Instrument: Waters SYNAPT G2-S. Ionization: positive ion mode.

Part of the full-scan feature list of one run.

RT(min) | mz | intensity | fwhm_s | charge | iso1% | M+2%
11.66 | 211.112 | 1.9e3 | 3 | - | - | -
11.67 | 141.985 | 8.4e2 | 45 | - | - | -
11.68 | 235.173 | 6.1e3 | 4 | 1 | 18 | -
11.70 | 365.142 | 5.7e3 | 5 | 1 | 27 | 5
11.70 | 381.116 | 1.5e3 | 5 | 1 | 27 | -
11.70 | 163.077 | 7.9e2 | 3 | - | - | -
11.70 | 631.407 | 7.2e2 | 3 | 2 | 92 | -
11.71 | 161.098 | 5.0e3 | 4 | 1 | 20 | -
11.71 | 249.189 | 3.6e3 | 5 | 1 | 13 | -
11.71 | 133.066 | 1.2e3 | 4 | 1 | 19 | -
11.71 | 609.391 | 1.0e3 | 6 | 2 | 62 | -
11.71 | 177.129 | 9.1e2 | 5 | - | - | -
11.71 | 287.203 | 8.9e2 | 3 | - | - | -
11.71 | 313.167 | 7.7e2 | 4 | - | - | -
11.71 | 176.122 | 7.4e2 | 4 | - | - | -
11.73 | 565.365 | 1.7e3 | 9 | 1 | 34 | -
11.73 | 241.219 | 8.3e2 | 7 | 1 | 16 | -
11.74 | 275.114 | 2.3e3 | 4 | 1 | 15 | -
11.74 | 587.376 | 1.5e3 | 4 | 2 | 50 | -
11.74 | 209.156 | 1.3e3 | 6 | - | - | -
11.74 | 239.094 | 7.9e2 | 12 | - | - | -
11.74 | 565.362 | 1.9e3 | 8 | 2 | 76 | -
11.74 | 284.299 | 9.4e2 | 13 | - | - | -
11.74 | 512.821 | 6.3e2 | 3 | 1 | 43 | -
11.75 | 521.336 | 2.6e3 | 8 | 2 | 54 | -
11.75 | 490.809 | 8.9e2 | 8 | 2 | 53 | -
11.76 | 543.348 | 2.0e3 | 9 | 2 | 68 | -
11.76 | 360.369 | 1.0e3 | 6 | - | - | -
11.77 | 283.083 | 1.7e3 | 7 | 1 | 22 | -
11.77 | 457.297 | 1.4e3 | 6 | - | - | -
11.82 | 430.397 | 3.9e3 | 6 | 1 | 26 | -
11.82 | 980.615 | 2.0e3 | 5 | 1 | 14 | 20
11.82 | 297.222 | 7.4e2 | 5 | - | - | -
11.82 | 499.322 | 2.8e3 | 8 | 2 | 63 | -
11.82 | 105.071 | 1.9e3 | 9 | - | - | -
11.82 | 479.278 | 1.5e3 | 12 | 2 | 34 | -
11.82 | 832.521 | 1.4e3 | 6 | 1 | 35 | -
11.82 | 311.300 | 1.3e3 | 9 | - | - | -
11.82 | 876.548 | 1.3e3 | 3 | 1 | 20 | -
11.82 | 981.616 | 1.1e3 | 5 | 1 | 35 | -
11.82 | 425.271 | 6.3e2 | 5 | - | - | -
11.84 | 936.587 | 3.5e3 | 5 | 1 | 52 | 16
11.84 | 577.214 | 2.8e3 | 6 | 1 | 31 | 11
11.84 | 561.241 | 2.5e3 | 6 | 1 | 27 | -
11.84 | 477.308 | 2.1e3 | 4 | 2 | 51 | -
11.84 | 468.795 | 1.1e3 | 9 | - | - | -
11.84 | 455.294 | 9.3e2 | 6 | 2 | 54 | -
11.84 | 257.194 | 7.0e2 | 4 | - | - | -
11.86 | 355.230 | 2.7e3 | 5 | 1 | 16 | -
11.86 | 377.212 | 1.4e3 | 4 | 1 | 24 | -
11.86 | 118.066 | 9.0e2 | 12 | - | - | -
11.86 | 556.283 | 8.7e2 | 6 | 1 | 37 | -
11.88 | 892.560 | 6.3e3 | 6 | 1 | 44 | 16
11.88 | 788.494 | 1.1e3 | 6 | 1 | 42 | 18
11.88 | 479.283 | 1.1e3 | 7 | 2 | 46 | -
11.88 | 367.147 | 7.5e2 | 6 | - | - | -
11.88 | 913.489 | 7.3e2 | 6 | - | - | -
11.90 | 848.532 | 1.0e4 | 5 | 1 | 46 | 12
11.90 | 325.217 | 3.0e3 | 6 | 1 | 22 | -
11.90 | 400.385 | 1.6e3 | 4 | 1 | 38 | -
11.90 | 312.367 | 1.1e3 | 6 | 1 | 21 | -
11.90 | 839.305 | 7.6e2 | 8 | - | - | -
11.90 | 869.463 | 7.1e2 | 4 | 1 | 56 | -
11.90 | 978.408 | 7.1e2 | 13 | 1 | 48 | -
11.90 | 345.252 | 6.5e2 | 5 | - | - | -
11.92 | 163.077 | 2.2e3 | 7 | 1 | 16 | -
11.92 | 105.034 | 1.3e3 | 11 | 1 | 12 | -
11.92 | 365.142 | 2.6e4 | 7 | 1 | 17 | -
11.92 | 804.504 | 9.2e3 | 5 | 1 | 43 | 13
11.92 | 381.116 | 6.2e3 | 8 | 1 | 26 | -
11.92 | 664.474 | 9.6e2 | 4 | 1 | 38 | -
11.92 | 825.440 | 7.4e2 | 6 | 1 | 41 | -
11.92 | 371.192 | 6.7e2 | 4 | - | - | -
11.92 | 495.256 | 6.4e2 | 12 | - | - | -
11.95 | 760.477 | 3.0e3 | 6 | 1 | 36 | -
11.95 | 203.109 | 1.5e3 | 5 | 1 | 14 | -
11.95 | 716.450 | 1.2e3 | 6 | 1 | 32 | -
11.95 | 620.449 | 1.0e3 | 5 | - | - | -
11.95 | 309.209 | 7.0e2 | 4 | - | - | -
11.96 | 489.218 | 8.7e3 | 6 | 1 | 20 | -
11.96 | 505.192 | 8.6e3 | 6 | 1 | 24 | 16
11.96 | 395.213 | 7.9e3 | 7 | 1 | 16 | 4
11.96 | 484.262 | 2.4e3 | 7 | 1 | 30 | -
11.96 | 576.419 | 1.5e3 | 6 | 1 | 42 | -
11.96 | 225.115 | 1.1e3 | 6 | - | - | -
11.96 | 962.433 | 9.2e2 | 11 | - | - | -
11.96 | 467.234 | 7.4e2 | 8 | 1 | 40 | -
12.00 | 399.257 | 1.6e4 | 6 | 1 | 18 | 3
12.00 | 437.214 | 3.5e3 | 6 | 1 | 15 | -
12.00 | 299.167 | 3.1e3 | 6 | - | - | -
12.02 | 335.131 | 5.2e4 | 7 | 1 | 17 | 2
12.02 | 351.105 | 1.8e4 | 7 | 1 | 18 | 6
12.02 | 149.025 | 1.7e4 | 6 | 1 | 6 | -
12.02 | 488.367 | 5.4e3 | 7 | 1 | 33 | 6
12.02 | 532.393 | 3.8e3 | 6 | 1 | 23 | -
12.02 | 313.239 | 2.4e3 | 8 | 1 | 21 | -
12.02 | 471.340 | 1.9e3 | 4 | 1 | 24 | -
12.02 | 177.093 | 1.5e3 | 6 | - | - | -
12.02 | 163.041 | 1.4e3 | 8 | - | - | -
12.02 | 509.297 | 1.3e3 | 4 | - | - | -
12.02 | 121.029 | 1.2e3 | 7 | - | - | -
12.02 | 493.323 | 1.1e3 | 4 | - | - | -
12.02 | 415.076 | 9.8e2 | 3 | - | - | -
12.02 | 91.055 | 9.2e2 | 7 | - | - | -
12.02 | 161.098 | 7.1e2 | 9 | - | - | -
12.04 | 405.268 | 6.2e3 | 5 | 1 | 19 | -
12.04 | 444.339 | 4.8e3 | 4 | 1 | 34 | -
12.04 | 427.313 | 4.2e3 | 4 | 1 | 21 | -
12.04 | 383.286 | 3.9e3 | 5 | 1 | 26 | -
12.04 | 271.158 | 2.8e3 | 6 | 1 | 11 | -
12.04 | 465.269 | 2.4e3 | 5 | - | - | -
12.04 | 449.294 | 2.4e3 | 5 | 1 | 27 | -
12.04 | 315.186 | 1.4e3 | 5 | - | - | -
12.04 | 269.213 | 1.4e3 | 7 | - | - | -
12.04 | 400.312 | 1.2e3 | 4 | - | - | -
12.04 | 329.214 | 1.1e3 | 8 | - | - | -
12.04 | 227.131 | 8.4e2 | 5 | - | - | -
12.04 | 165.093 | 7.5e2 | 4 | - | - | -
12.05 | 421.241 | 5.9e3 | 10 | 1 | 28 | -
12.05 | 361.241 | 4.2e3 | 4 | 1 | 20 | -
12.05 | 377.214 | 2.7e3 | 4 | 1 | 30 | -
12.05 | 313.241 | 2.5e3 | 8 | 1 | 20 | -
12.05 | 121.066 | 9.0e2 | 6 | - | - | -
12.07 | 317.214 | 7.7e2 | 9 | - | - | -
12.07 | 219.177 | 1.2e3 | 4 | - | - | -
12.14 | 839.306 | 8.1e2 | 10 | - | - | -
12.15 | 277.219 | 7.8e2 | 5 | - | - | -
12.16 | 301.146 | 1.8e4 | 6 | - | - | -
12.16 | 388.400 | 2.3e3 | 5 | 1 | 30 | -
12.16 | 317.120 | 2.0e3 | 5 | 1 | 23 | 11
12.16 | 121.029 | 1.2e3 | 5 | - | - | -
12.17 | 149.025 | 8.5e3 | 6 | 1 | 10 | -
12.17 | 163.041 | 9.8e2 | 7 | - | - | -
12.18 | 302.149 | 3.5e3 | 6 | 1 | 10 | -
12.22 | 255.178 | 9.0e2 | 4 | - | - | -
12.22 | 273.189 | 3.8e3 | 4 | 1 | 16 | -
12.25 | 191.145 | 1.5e3 | 5 | 1 | 17 | -
12.26 | 271.194 | 6.2e2 | 4 | - | - | -
12.27 | 252.163 | 8.4e2 | 5 | - | - | -
12.27 | 790.568 | 9.3e2 | 3 | 1 | 48 | -
12.31 | 746.539 | 2.7e3 | 3 | - | - | -
12.32 | 703.516 | 2.1e3 | 3 | 1 | 25 | -
12.32 | 747.544 | 1.2e3 | 4 | 1 | 26 | -
12.32 | 431.344 | 6.9e2 | 26 | - | - | -
12.34 | 702.512 | 5.8e3 | 3 | - | - | -
12.36 | 679.415 | 7.6e2 | 5 | 1 | 32 | -
12.37 | 659.181 | 6.6e2 | 7 | - | - | -
12.37 | 575.111 | 1.3e4 | 4 | 1 | 30 | 5
12.37 | 658.485 | 5.7e3 | 4 | 1 | 33 | 7
12.37 | 597.094 | 5.0e3 | 6 | 1 | 29 | 7
12.37 | 620.168 | 7.2e2 | 6 | - | - | -
12.37 | 635.387 | 6.9e2 | 6 | 1 | 47 | -
12.38 | 592.138 | 5.0e3 | 3 | 1 | 20 | -
12.38 | 613.068 | 3.6e3 | 6 | 1 | 35 | 13
12.38 | 620.175 | 6.8e2 | 8 | - | - | -
12.38 | 614.458 | 6.3e3 | 5 | 1 | 35 | 5
12.41 | 570.431 | 5.9e3 | 5 | 1 | 27 | 7
12.41 | 810.573 | 1.3e3 | 7 | 1 | 45 | -
12.41 | 854.601 | 1.1e3 | 7 | - | - | -
12.41 | 591.360 | 7.8e2 | 5 | 1 | 43 | -
12.46 | 526.403 | 3.4e3 | 6 | 1 | 35 | 7
12.46 | 766.544 | 2.3e3 | 6 | 1 | 35 | 9
12.46 | 547.334 | 9.8e2 | 5 | - | - | -
12.47 | 722.516 | 2.0e3 | 7 | 1 | 45 | -
12.47 | 482.376 | 1.9e3 | 7 | 1 | 28 | -
12.47 | 531.359 | 7.5e2 | 6 | - | - | -
12.48 | 722.520 | 1.6e3 | 7 | 1 | 55 | -
12.48 | 487.331 | 1.1e3 | 3 | - | - | -
12.48 | 465.351 | 7.2e2 | 5 | - | - | -
12.48 | 227.204 | 5.0e3 | 10 | 1 | 16 | -
12.48 | 443.305 | 8.2e2 | 5 | - | - | -
12.48 | 503.307 | 7.9e2 | 4 | 1 | 31 | -
12.48 | 459.280 | 7.0e2 | 4 | - | - | -
12.48 | 840.307 | 6.7e2 | 3 | - | - | -
12.49 | 678.491 | 1.9e3 | 5 | 1 | 39 | -
12.51 | 399.278 | 6.3e2 | 5 | - | - | -
12.51 | 265.257 | 6.3e2 | 3 | - | - | -
12.52 | 228.235 | 1.2e3 | 8 | - | - | -
12.53 | 634.464 | 1.9e3 | 5 | 1 | 37 | 14
12.54 | 590.436 | 1.9e3 | 7 | 1 | 41 | -
12.56 | 573.367 | 7.3e2 | 5 | - | - | -
12.58 | 327.256 | 2.1e3 | 4 | 1 | 20 | -
12.58 | 283.229 | 2.1e3 | 5 | 1 | 18 | -
12.59 | 546.409 | 1.9e3 | 7 | 1 | 30 | -
12.59 | 343.230 | 1.0e3 | 5 | - | - | -
12.60 | 270.283 | 1.5e3 | 5 | 1 | 21 | -
12.60 | 117.071 | 1.3e3 | 5 | - | - | -
12.60 | 502.383 | 1.6e3 | 7 | 1 | 39 | -
12.60 | 313.219 | 1.4e3 | 8 | - | - | -
12.60 | 441.328 | 1.1e3 | 6 | - | - | -
12.60 | 458.356 | 1.0e3 | 6 | - | - | -
12.60 | 507.337 | 8.6e2 | 5 | - | - | -
12.60 | 485.354 | 6.5e2 | 6 | - | - | -
12.62 | 331.229 | 1.6e3 | 7 | 1 | 23 | -
12.62 | 375.257 | 8.8e2 | 8 | - | - | -
12.62 | 419.284 | 6.6e2 | 7 | - | - | -
12.65 | 479.285 | 7.9e2 | 9 | - | - | -
12.65 | 167.132 | 6.4e2 | 4 | - | - | -
12.65 | 550.443 | 6.3e2 | 6 | - | - | -
12.67 | 368.431 | 3.2e3 | 8 | 1 | 31 | -
